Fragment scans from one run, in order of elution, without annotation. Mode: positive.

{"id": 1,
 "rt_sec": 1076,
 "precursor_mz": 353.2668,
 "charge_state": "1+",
 "peaks": [[81.0175, 13], [82.0015, 5], [84.9590, 9], [93.0700, 9], [95.0876, 4], [97.1030, 18], [110.9748, 24], [113.0756, 21], [114.9937, 12], [131.0849, 4], [147.1150, 12], [181.1193, 9], [192.1813, 16], [222.9815, 18], [235.1286, 9], [235.1444, 3], [238.1511, 16], [252.9163, 41], [252.9594, 4], [263.0418, 5], [270.8922, 2], [270.9206, 9], [272.9932, 46], [290.9073, 8], [303.9041, 14], [305.0150, 6], [307.9277, 7], [316.0572, 20], [316.9995, 11], [318.2896, 11], [321.2100, 100], [321.7589, 7], [353.2687, 82]]}

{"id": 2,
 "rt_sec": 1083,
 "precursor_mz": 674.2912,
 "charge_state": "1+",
 "peaks": [[96.0804, 27], [97.0980, 17], [125.0568, 12], [137.1291, 16], [149.0613, 9], [161.0956, 39], [176.9847, 12], [187.1063, 12], [199.9403, 14], [232.2131, 9], [299.1755, 19], [312.1840, 27], [320.1913, 9], [341.1873, 12], [419.4053, 18], [435.2708, 10], [446.4265, 8], [447.8860, 11], [454.4821, 15], [506.9602, 8], [523.3204, 13], [526.9728, 20], [545.0934, 17], [547.0001, 9], [575.3203, 15], [578.9420, 8], [592.9232, 18], [599.3232, 15], [616.6349, 15], [628.0524, 11], [631.1144, 17], [638.7010, 54], [642.3185, 7], [667.7794, 8], [669.2727, 51], [674.2900, 100]]}

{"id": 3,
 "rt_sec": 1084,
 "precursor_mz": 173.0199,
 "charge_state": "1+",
 "peaks": [[57.0691, 26], [60.9547, 24], [60.9838, 2], [74.9282, 16], [76.9270, 56], [84.9574, 100], [98.9396, 20], [101.9366, 8], [106.9546, 8], [114.0920, 19], [118.9462, 32], [119.0030, 1], [122.9536, 26], [124.9642, 83], [125.0048, 2], [125.9371, 35], [135.9394, 17], [140.9570, 12], [152.9763, 11], [154.9744, 8], [163.0014, 11]]}

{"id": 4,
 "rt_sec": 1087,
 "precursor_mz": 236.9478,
 "peaks": [[72.9321, 2], [76.9268, 10], [174.9483, 9], [186.9693, 5], [190.1939, 4], [190.8906, 1], [204.0629, 10], [204.1016, 1], [204.8895, 38], [204.9598, 18], [204.9953, 26], [205.0211, 9], [209.8807, 9], [214.8878, 2], [216.9400, 2], [218.9382, 21], [219.0076, 2], [236.9458, 100]]}

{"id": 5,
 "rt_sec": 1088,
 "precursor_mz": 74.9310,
 "peaks": [[65.9755, 14], [74.9305, 100]]}

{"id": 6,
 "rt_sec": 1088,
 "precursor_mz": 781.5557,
 "peaks": [[79.0535, 2], [158.0234, 1], [311.8136, 1], [449.0617, 1], [578.2291, 1], [684.3551, 2], [722.4656, 3], [748.8028, 1], [764.3065, 1], [764.4053, 3], [771.7664, 3], [775.9380, 1], [781.5542, 100]]}

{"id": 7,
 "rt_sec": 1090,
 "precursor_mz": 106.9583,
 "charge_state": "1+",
 "peaks": [[56.9659, 9], [59.0069, 43], [62.9828, 5], [66.9839, 4], [68.9841, 2], [74.9313, 100], [75.0022, 65], [75.0350, 2], [75.0485, 2], [77.0029, 3], [77.0174, 15], [81.8957, 2], [81.9624, 1], [84.9609, 7], [86.9505, 2], [88.9522, 11], [89.0169, 4]]}

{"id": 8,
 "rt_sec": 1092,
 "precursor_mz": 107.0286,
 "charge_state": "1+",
 "peaks": [[59.0066, 48], [60.9841, 5], [62.9827, 5], [63.0027, 4], [67.9856, 2], [74.9308, 100], [74.9649, 4], [75.0022, 94], [75.0334, 2], [76.9937, 1], [77.0190, 20], [77.0364, 6], [78.9216, 8], [84.9913, 2], [88.9510, 12], [88.9726, 15], [89.0163, 41], [93.0117, 5], [101.9559, 7], [107.0288, 4]]}

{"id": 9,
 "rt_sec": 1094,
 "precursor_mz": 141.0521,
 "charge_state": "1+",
 "peaks": [[58.9585, 6], [63.9292, 2], [64.9361, 33], [64.9655, 2], [68.9839, 7], [69.0010, 4], [69.0095, 1], [76.9271, 88], [76.9662, 2], [76.9977, 66], [77.0417, 1], [79.0128, 100], [79.9963, 3], [82.9611, 12], [83.0172, 11], [83.0641, 1], [84.9592, 10], [92.9993, 4], [95.0098, 8], [96.9280, 17], [97.0043, 4], [107.0063, 10], [108.9256, 8], [109.0243, 76], [109.0637, 2], [116.9307, 12], [123.1440, 3], [130.9423, 4]]}

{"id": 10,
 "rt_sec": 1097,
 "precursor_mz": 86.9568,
 "peaks": [[54.9433, 44], [55.9360, 94], [55.9494, 27], [56.9418, 100], [57.0169, 58], [58.9524, 62]]}

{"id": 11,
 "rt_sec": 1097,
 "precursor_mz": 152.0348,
 "peaks": [[88.0003, 42], [99.8910, 6], [104.9484, 15], [106.0793, 16], [120.0070, 42], [121.9757, 46], [123.9470, 36], [128.9832, 56], [129.0130, 8], [132.0258, 32], [132.0404, 7], [134.0276, 89], [134.0506, 10], [134.0807, 5], [136.0275, 97], [136.0892, 5], [142.9218, 100], [142.9501, 15], [142.9769, 7]]}

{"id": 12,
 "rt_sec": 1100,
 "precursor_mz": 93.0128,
 "peaks": [[60.9872, 2], [62.9892, 2], [68.9841, 12], [75.0036, 11], [78.9586, 2], [84.9594, 19], [93.0126, 100]]}

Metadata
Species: Mus musculus
MS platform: 6545 Q-TOF LC/MS
Study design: Bronchoalveolar lavage fluid from mice with or without induced acute respiratory distress syndrome was analysed by untargeted metabolomics. ARDS mice were treated with engineered extracellular vesicles carrying IL-10 or IL-4, and compared with sham-treated and LPS-only mice and with healthy controls.
This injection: latitude and longitude as deposited: 40.00 N, 83.02 W; extract: chloroform-methanol-water (1:3:1); material: bronchoalveolar lavage fluid; health: ARDS (acute respiratory distress syndrome); treatment: IL-10 engineered extracellular vesicles
Project: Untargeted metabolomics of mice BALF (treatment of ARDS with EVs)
